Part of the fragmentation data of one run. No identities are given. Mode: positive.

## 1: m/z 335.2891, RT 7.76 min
#质荷比,相对强度
133.0680,1
143.1468,1
179.1399,2
185.0526,2
207.0262,6
236.1155,1
280.0103,1
283.1469,1
289.0594,1
299.1734,15
300.1429,3
306.1781,1
315.1174,7
316.1537,1
317.1441,100
318.2001,12
325.1074,1
332.1727,1

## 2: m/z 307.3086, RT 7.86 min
#质荷比,相对强度
109.0758,39
177.0693,20
191.0827,15
215.1131,20
217.0181,10
219.0278,11
221.0429,57
233.1854,10
235.0555,19
243.0822,18
245.0951,27
247.1567,14
261.0693,27
265.0997,18
271.0850,46
272.0797,14
289.0917,100
290.0897,13

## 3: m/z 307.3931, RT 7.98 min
#质荷比,相对强度
109.1210,15
177.0892,12
181.0583,21
191.0513,16
193.1349,19
215.0760,10
221.0697,25
233.0874,10
234.9706,11
243.1610,9
245.0786,13
247.1542,26
261.1297,17
271.1084,21
288.1011,8
289.0477,83
290.1023,100
291.1394,10

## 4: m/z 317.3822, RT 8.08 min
#质荷比,相对强度
176.9786,2
202.9282,2
235.0798,3
236.0095,36
237.0272,2
241.0448,6
245.0560,3
259.0535,2
267.0280,24
268.0146,7
268.1464,4
273.1057,47
274.1194,7
285.0747,100
286.0536,12
297.1428,3
299.0360,23
300.1754,3

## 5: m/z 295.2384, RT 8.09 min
#质荷比,相对强度
151.1549,1
177.0764,2
191.1033,1
205.0243,2
223.0936,4
235.0376,15
245.1066,3
257.1876,1
259.1508,2
275.1774,7
276.2667,5
277.0492,100
278.0685,5

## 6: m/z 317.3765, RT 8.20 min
#质荷比,相对强度
145.1100,6
177.0553,7
235.9734,17
241.0146,10
243.1546,6
257.0179,7
261.1446,7
262.1251,7
267.1253,8
272.1776,9
273.0848,57
279.1815,100
280.2034,16
285.0738,67
297.1320,79
297.9694,10
298.1978,22
299.1020,28

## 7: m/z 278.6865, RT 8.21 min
#质荷比,相对强度
107.1006,14
109.1179,12
121.0559,17
123.1621,13
127.0768,23
135.1119,27
137.1656,17
149.1182,21
153.0931,13
161.1556,19
163.0482,29
175.0990,15
177.1364,16
205.0237,21
233.1539,44
235.0348,21
243.1826,44
261.1642,100

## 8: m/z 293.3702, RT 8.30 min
#质荷比,相对强度
109.0560,16
137.0806,27
149.1086,9
151.1171,100
152.0741,12
155.0598,16
159.0626,25
177.0960,66
178.0816,9
179.0533,15
191.1109,12
229.1736,26
247.1315,20
251.1777,15
257.1499,42
258.1153,11
275.1185,89
276.1412,14

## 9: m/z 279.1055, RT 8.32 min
#质荷比,相对强度
121.1075,28
135.0662,71
149.0578,50
151.0810,22
161.0527,27
163.0883,41
173.0695,23
177.0205,26
193.0344,26
204.9826,26
207.0863,26
217.1107,23
221.1290,44
222.9714,29
241.2153,33
243.1781,38
259.1503,100
261.1496,62

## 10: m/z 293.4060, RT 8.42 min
#质荷比,相对强度
133.0550,14
151.1368,28
155.0509,12
159.1454,12
163.0607,12
173.1254,10
175.0612,10
177.0255,19
177.2023,12
179.1358,15
191.1353,11
229.1501,14
239.2274,9
247.1654,12
257.1320,35
273.0841,10
274.1150,10
275.1541,100

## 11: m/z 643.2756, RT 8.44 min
#质荷比,相对强度
315.1064,18
329.0989,99
330.0615,12
333.1506,9
335.2231,57
337.2103,100
338.1942,9
469.1277,10
486.1511,11
581.2415,15
582.2477,10
599.2855,17
606.1433,9
623.2129,32
624.2204,29
625.2720,38
625.9328,11
626.2325,18

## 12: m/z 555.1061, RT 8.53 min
#质荷比,相对强度
263.0838,15
289.1356,15
319.1072,15
329.1802,17
347.1358,15
443.1019,22
467.1390,20
493.1742,16
509.1616,32
511.0964,24
517.2016,27
519.2432,15
523.1240,16
535.2307,99
536.2392,43
537.1559,100
538.1403,33
540.5537,28

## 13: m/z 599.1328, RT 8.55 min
#质荷比,相对强度
277.2108,2
285.0864,15
334.2244,2
335.1973,100
336.1733,23
337.2342,7
409.1778,4
467.1349,2
469.1440,2
511.1984,3
555.2233,2
561.2554,2
562.2265,2
579.2308,10
580.0803,5
581.1786,11
581.3674,2
582.2564,5

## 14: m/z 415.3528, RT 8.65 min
#质荷比,相对强度
115.0471,3
117.0762,5
119.0774,100
120.0924,6
127.0439,6
133.0616,13
145.0221,2
151.0661,3
217.0986,3
247.0369,8
259.0585,4
277.0673,11
278.9933,8
295.0309,33
295.9884,2
397.1476,18
398.1652,2
404.1464,2

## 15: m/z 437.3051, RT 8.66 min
#质荷比,相对强度
193.0219,6
217.0589,5
247.1160,5
291.1182,6
303.0837,100
304.0673,22
349.0284,5
377.1062,10
391.1482,6
407.1408,6
416.2593,5
417.1530,31
418.0240,9
418.2413,7
418.9033,7
419.1874,28
421.0898,6
421.3217,5

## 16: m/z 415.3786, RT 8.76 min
#质荷比,相对强度
115.1098,4
117.0635,5
119.1069,100
120.1095,10
127.0171,11
133.0186,10
217.2032,4
246.9390,5
277.1060,6
279.0469,8
295.0830,38
303.0475,4
329.1945,4
371.2207,7
384.2093,6
396.1501,10
397.1490,36
398.0795,5

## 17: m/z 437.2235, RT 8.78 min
#质荷比,相对强度
178.9827,4
210.9777,4
241.0238,4
267.1665,3
277.1260,4
291.0644,6
303.0308,18
375.1271,8
389.3035,3
390.0172,4
390.9865,4
393.2136,6
401.1525,5
417.0399,7
418.0602,10
418.3425,5
419.1266,100
420.1421,11

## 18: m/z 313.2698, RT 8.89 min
#质荷比,相对强度
149.1728,16
157.0483,17
165.1745,10
171.0698,9
177.1790,9
180.0843,10
195.1163,10
199.0079,14
205.0091,47
222.9153,9
225.1168,10
231.9860,35
276.9413,10
277.2309,54
293.1528,47
294.1253,11
295.1454,100
296.1576,15

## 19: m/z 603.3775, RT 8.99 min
#质荷比,相对强度
277.2199,3
289.2211,2
291.1033,2
295.1573,3
313.0940,100
314.0745,11
315.1290,3
359.1309,2
397.0469,2
493.2391,2
540.2285,2
567.1670,2
584.0563,2
584.3368,9
585.2492,12
585.5728,2
586.1410,3
587.1046,3

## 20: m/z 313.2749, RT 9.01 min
#质荷比,相对强度
125.0831,6
149.0918,4
153.0302,6
171.0869,33
179.1311,3
189.0810,16
195.1107,5
204.9985,3
213.1296,5
241.1749,4
259.1662,5
275.2302,4
277.1816,52
278.2197,9
293.1877,30
294.1694,5
295.1998,100
296.1685,11

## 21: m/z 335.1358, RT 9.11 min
#质荷比,相对强度
136.1781,5
151.0750,7
153.0172,8
155.0039,8
176.1155,6
201.1108,9
204.9997,24
207.0221,11
209.0221,7
219.0641,100
219.9867,10
235.0539,7
247.0379,7
277.3030,4
315.1455,13
316.2846,9
317.0664,6
326.0854,7

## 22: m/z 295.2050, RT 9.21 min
#质荷比,相对强度
119.0822,7
137.0496,13
141.0810,8
173.0966,11
177.1292,20
179.1220,9
193.1587,23
195.0527,15
229.1992,19
230.1561,10
231.1625,11
247.1675,21
249.1555,44
257.1513,12
259.1574,7
275.1619,80
276.1774,13
277.1856,100

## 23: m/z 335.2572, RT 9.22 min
#质荷比,相对强度
133.1252,16
153.0620,69
155.0810,17
159.0426,23
178.1278,11
195.1652,16
205.1026,100
219.0593,65
245.2133,19
277.1118,14
289.1492,15
291.0837,15
299.2059,17
305.0847,11
315.1066,59
316.1955,17
317.1883,30
333.2044,17

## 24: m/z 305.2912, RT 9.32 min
#质荷比,相对强度
109.1163,8
127.1095,86
135.0770,6
149.1135,7
159.0742,7
177.0892,22
187.0869,6
203.1460,14
205.0515,100
206.1005,4
221.0396,6
223.0383,63
235.0606,80
245.1477,8
255.1029,4
273.1065,34
277.1042,8
287.1441,11

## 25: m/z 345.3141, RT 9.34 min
#质荷比,相对强度
198.9958,1
232.0180,2
233.0421,1
240.1717,1
259.0640,22
260.0203,1
264.0548,12
269.1057,5
270.2117,1
273.1437,2
277.0215,1
295.0984,10
301.1344,31
302.1406,4
313.1086,100
314.0750,19
327.1056,10

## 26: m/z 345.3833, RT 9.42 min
#质荷比,相对强度
176.8658,1
190.9598,2
204.8969,3
231.0530,2
241.1587,3
259.0256,14
259.9647,4
262.1781,2
264.0266,7
269.0675,7
277.1468,2
295.0821,13
301.1055,34
301.2048,7
313.1266,100
314.1695,20
326.9215,4
327.1492,4

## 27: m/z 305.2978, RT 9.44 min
#质荷比,相对强度
127.0688,59
135.0718,3
149.1077,4
159.1203,3
161.0802,3
177.0687,14
202.9830,7
205.0352,63
206.1372,8
221.0526,7
223.0466,40
223.9505,8
235.0460,100
235.9702,10
245.0650,5
273.1232,11
277.1653,6
287.1057,4

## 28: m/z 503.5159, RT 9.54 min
#质荷比,相对强度
215.0525,22
293.1121,16
311.2154,10
333.2804,8
347.0120,8
349.0762,12
456.1749,13
461.2392,14
466.2293,12
467.4568,10
473.1469,9
484.1001,41
484.5938,10
485.1942,63
486.0309,11
486.2950,13
487.1702,100
488.1748,9

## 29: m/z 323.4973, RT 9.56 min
#质荷比,相对强度
127.1347,6
177.1235,1
202.9456,2
204.9202,2
205.1385,1
218.9276,1
223.0203,2
226.2093,1
235.0536,35
236.1121,3
273.1002,3
304.3350,11
305.0814,100
306.0794,6

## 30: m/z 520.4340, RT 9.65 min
#质荷比,相对强度
184.0517,100
185.0367,6
484.2291,1
501.3817,1
502.3040,94
503.2458,19
503.3898,2
504.2931,3

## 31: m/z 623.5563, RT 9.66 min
#质荷比,相对强度
215.0850,5
277.0993,5
313.0785,5
351.1302,9
369.1381,32
370.1031,5
423.1869,100
424.1422,11
425.2296,5
441.1630,14
477.2279,44
478.2347,16
495.1735,43
496.1001,5
551.1758,74
552.1695,32
569.1663,68
570.2111,12

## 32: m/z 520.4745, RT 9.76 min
#质荷比,相对强度
184.0393,100
185.0892,4
301.0521,3
315.0977,6
365.1616,6
407.0543,3
457.3004,4
464.6780,3
475.2492,2
477.2052,3
478.1396,4
489.2484,3
491.1551,2
492.1520,3
501.1638,6
502.3003,81
503.2951,29
504.2672,6

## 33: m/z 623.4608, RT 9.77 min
#质荷比,相对强度
313.1218,11
330.1126,16
332.0872,100
333.1657,45
335.1458,19
423.1817,16
466.1224,25
551.1741,9
561.2214,10
563.4608,12
578.3347,13
581.2659,9
586.9905,9
591.1288,9
604.1836,18
604.8868,11
605.2899,18
607.2429,70

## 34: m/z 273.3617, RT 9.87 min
#质荷比,相对强度
107.0629,7
135.1049,3
138.9877,2
177.0512,21
188.9998,6
193.0797,3
203.0435,100
204.0515,9
205.0530,2
217.0332,4
219.0012,3
220.9961,41
227.0523,3
231.1096,26
232.1573,3
245.1246,9
255.1476,17
256.2813,3

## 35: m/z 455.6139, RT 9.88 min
#质荷比,相对强度
177.0361,20
187.1641,11
193.0127,11
203.0879,57
221.0277,21
231.0809,13
247.1537,100
248.0822,29
248.2380,14
257.1157,13
273.0935,81
274.1699,24
291.8293,12
300.1468,14
307.3132,15
310.0776,12
325.9282,13
433.1551,25

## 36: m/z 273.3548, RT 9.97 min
#质荷比,相对强度
107.1257,5
177.0993,26
182.9953,3
185.0617,2
189.0919,7
203.0392,100
204.0573,5
213.0667,4
217.0238,3
219.0823,3
221.0341,39
221.9974,4
227.1277,4
231.1349,28
232.0424,5
245.0986,12
255.0899,19
256.1694,3

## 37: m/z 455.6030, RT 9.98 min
#质荷比,相对强度
177.0458,19
203.0504,14
221.0458,12
245.0319,10
247.1282,100
250.0486,11
273.1017,80
274.1210,11
291.2815,10
332.4090,10
393.2188,10
425.1756,19
433.1669,18
433.6558,14
434.1828,21
434.6694,10
437.1994,37
439.2328,19

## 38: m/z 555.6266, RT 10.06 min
#质荷比,相对强度
269.1321,7
313.1075,12
314.1215,5
425.2233,6
461.2569,8
479.2348,22
480.2320,10
493.2212,11
505.1412,6
509.2122,5
511.2278,100
512.2032,34
513.2150,6
519.1915,5
523.1523,19
537.1792,46
538.1671,15
539.2428,6

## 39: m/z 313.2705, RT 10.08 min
#质荷比,相对强度
176.9674,7
179.2091,5
206.9513,5
229.0761,5
231.0474,6
232.0086,81
232.9823,9
247.2404,19
248.1794,15
261.1451,5
275.1653,31
292.3374,5
293.1183,100
294.1460,13
295.1461,16
296.1234,8
296.3539,16
297.1779,5

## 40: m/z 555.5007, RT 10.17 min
#质荷比,相对强度
269.1542,10
313.0807,8
413.0553,8
461.2015,5
479.1850,19
480.1573,10
493.1800,7
511.2286,100
512.2324,23
513.2518,6
519.1870,15
520.0759,6
523.1403,12
524.1656,6
536.1974,5
537.1901,58
538.1852,23
539.2675,7

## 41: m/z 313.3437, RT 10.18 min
#质荷比,相对强度
134.9604,5
141.0215,5
155.0533,5
163.1259,4
183.1117,8
184.9282,4
232.0148,100
233.0019,11
248.1590,7
256.2073,5
269.0715,21
275.1456,17
279.1978,6
285.1432,6
293.1374,49
294.1762,16
295.1182,36
296.3058,14

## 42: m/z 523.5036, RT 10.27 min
#质荷比,相对强度
184.0802,2
215.0430,3
233.0011,2
269.1379,9
270.1525,2
295.0951,2
313.1147,11
314.1078,3
435.1606,2
461.2282,9
462.1944,2
479.2168,100
480.1890,29
481.1867,6
487.1917,2
505.1987,35
506.1563,12
507.2122,3

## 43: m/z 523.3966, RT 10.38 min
#质荷比,相对强度
184.0234,19
215.0320,2
269.1142,8
313.1019,13
378.0076,2
435.2132,2
442.1623,2
461.1598,6
479.2043,100
480.1761,36
481.1635,8
487.1058,4
489.4024,2
504.3083,12
505.1734,41
506.1415,11
507.0232,6
507.2318,2

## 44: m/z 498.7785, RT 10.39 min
#质荷比,相对强度
236.1270,13
237.1256,1
413.1038,2
418.0362,2
423.1586,1
443.7406,2
455.1852,3
456.2050,1
467.1527,3
479.2659,2
480.3417,100
481.3279,34
482.3307,7

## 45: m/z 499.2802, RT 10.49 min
#质荷比,相对强度
144.0937,1
236.1145,7
257.1158,1
317.2257,2
353.1307,3
354.1067,1
371.1678,8
413.1577,2
417.2090,2
419.2175,14
420.2494,2
421.2243,5
467.0976,1
479.2285,3
480.3497,100
481.3683,34
482.3586,7
483.3976,1

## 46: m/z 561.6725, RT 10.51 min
#质荷比,相对强度
307.2451,16
385.1956,20
413.3631,11
427.2803,13
431.3969,28
432.3707,12
433.3690,18
435.3244,11
445.3166,21
487.2921,11
517.2256,27
525.4434,59
526.4788,15
543.2534,100
543.5353,28
544.2166,29
544.4429,13
545.2886,18

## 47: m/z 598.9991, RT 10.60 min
#质荷比,相对强度
291.1682,10
303.0853,16
307.0596,50
308.0798,16
308.7323,11
517.3140,9
533.1970,10
535.2596,16
551.1691,17
552.2025,14
561.1949,61
562.1808,27
563.1919,12
578.8146,10
579.2393,100
580.2349,38
581.2457,33
582.2426,11

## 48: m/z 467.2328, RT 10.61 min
#质荷比,相对强度
195.0517,21
291.0728,12
312.1748,11
353.0919,14
355.0167,27
371.1133,24
385.2577,26
386.1034,74
387.1565,16
421.2193,11
423.2161,100
424.2818,19
429.2301,13
447.1451,19
448.1252,17
449.2099,61
450.2978,20
451.2704,57

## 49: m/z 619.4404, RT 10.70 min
#质荷比,相对强度
313.1433,6
329.1196,9
349.1791,13
365.1759,9
499.3562,100
500.3655,28
501.3860,3
531.1454,4
539.3538,11
540.3212,3
557.2581,8
558.2800,4
574.2184,3
575.2308,11
576.2355,5
583.1885,5
601.2025,22
602.2355,8

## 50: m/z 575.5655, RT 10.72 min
#质荷比,相对强度
339.1274,15
355.1143,17
405.2369,21
455.2889,100
456.3391,16
457.3702,12
487.2825,18
495.3358,38
503.2267,12
513.1710,14
531.2899,66
532.2784,12
547.1763,11
556.2775,12
557.2089,67
558.1213,16
558.3042,11
559.2559,18

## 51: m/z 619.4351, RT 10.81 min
#质荷比,相对强度
313.0957,32
329.1281,42
349.1437,36
365.1448,54
366.1513,15
499.3082,64
500.2832,19
539.2648,14
557.2200,37
558.2585,19
559.2559,10
575.2477,100
576.2145,26
583.1588,13
584.1675,12
600.2286,14
601.1689,73
602.2435,22

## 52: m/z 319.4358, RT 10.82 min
#质荷比,相对强度
135.1772,28
152.0845,100
176.9469,81
181.2090,94
189.8345,74
201.2410,66
216.9281,58
219.0218,50
219.8655,81
250.9591,34
258.2404,44
259.0219,83
285.0530,73
290.0212,49
290.9978,65
291.1465,40
299.2097,97
300.2706,30

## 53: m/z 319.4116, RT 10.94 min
#质荷比,相对强度
109.0788,8
149.0985,40
151.1733,51
152.0516,8
160.9902,8
164.9937,14
167.0968,15
180.9522,16
205.1352,19
227.0304,8
231.1782,18
234.9907,7
263.0749,22
283.1146,30
290.1158,11
301.1699,100
301.9282,12
310.9337,8

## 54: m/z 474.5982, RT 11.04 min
#质荷比,相对强度
184.9681,2
236.0753,5
298.0125,2
303.0360,3
305.1514,8
315.1196,2
319.2337,2
333.2011,2
411.2367,2
417.1983,2
429.2957,5
437.2148,3
455.2755,15
456.3402,100
457.3210,44
458.3394,5
459.3031,3
464.2965,3

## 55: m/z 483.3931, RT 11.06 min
#质荷比,相对强度
164.9600,10
217.1194,17
251.1898,14
260.1069,10
353.1376,16
356.1682,15
357.1763,11
371.2588,12
407.1676,29
408.1060,11
438.1988,11
439.2712,43
440.3560,12
447.2408,16
451.1151,12
465.2493,100
466.1935,48
467.2315,34

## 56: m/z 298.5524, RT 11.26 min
#质荷比,相对强度
105.0521,9
109.1402,31
125.1147,12
149.1284,16
157.0826,16
165.1396,18
179.9594,92
211.1158,11
219.2713,16
233.1776,31
243.2093,32
253.0362,42
261.2086,6
263.1953,43
268.2717,100
279.0536,40
280.0215,5
281.2078,7

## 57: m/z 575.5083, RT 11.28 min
#质荷比,相对强度
241.0637,15
242.0874,8
285.0482,22
313.0458,15
321.1035,17
322.0934,8
337.2012,10
338.1347,6
487.2502,51
488.2378,22
513.2480,31
530.3601,21
531.2092,100
532.2359,39
541.2541,7
557.2089,37
558.0828,6
559.0811,9

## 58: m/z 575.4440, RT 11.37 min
#质荷比,相对强度
241.0927,9
285.0605,14
313.1246,15
321.1233,7
337.2400,8
487.2621,51
488.2745,14
513.2264,18
514.2927,5
529.2036,11
530.2615,14
531.2097,100
532.2340,34
533.2524,8
555.2592,6
556.2318,7
557.2556,23
558.1986,10

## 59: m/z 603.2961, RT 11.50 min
#质荷比,相对强度
291.1284,16
313.1774,23
383.1490,15
515.2452,30
531.2749,15
540.3657,15
541.2604,20
558.1735,20
559.2697,78
560.1776,21
566.2037,13
567.3500,15
571.2608,25
575.2919,18
576.2803,16
584.3180,100
585.2362,96
586.2178,54

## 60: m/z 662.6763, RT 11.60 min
#质荷比,相对强度
218.0557,15
224.9282,3
236.1507,3
336.1506,100
337.1171,17
351.0901,2
354.1666,13
355.0693,3
449.2139,26
450.1796,6
467.3122,3
477.2504,3
543.3055,2
549.2500,95
550.2338,22
551.2047,4
599.0837,3
643.2747,6

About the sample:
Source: Fungi
Acquired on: amaZon X
Preparation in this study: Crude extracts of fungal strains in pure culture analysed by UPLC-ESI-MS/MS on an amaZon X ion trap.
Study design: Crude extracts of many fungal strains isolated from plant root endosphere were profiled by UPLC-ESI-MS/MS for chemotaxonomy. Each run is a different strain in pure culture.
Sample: setting: root endosphere isolate; method: UPLC-ESI-MS/MS, amaZon X; material: crude extract of pure fungal culture
Project: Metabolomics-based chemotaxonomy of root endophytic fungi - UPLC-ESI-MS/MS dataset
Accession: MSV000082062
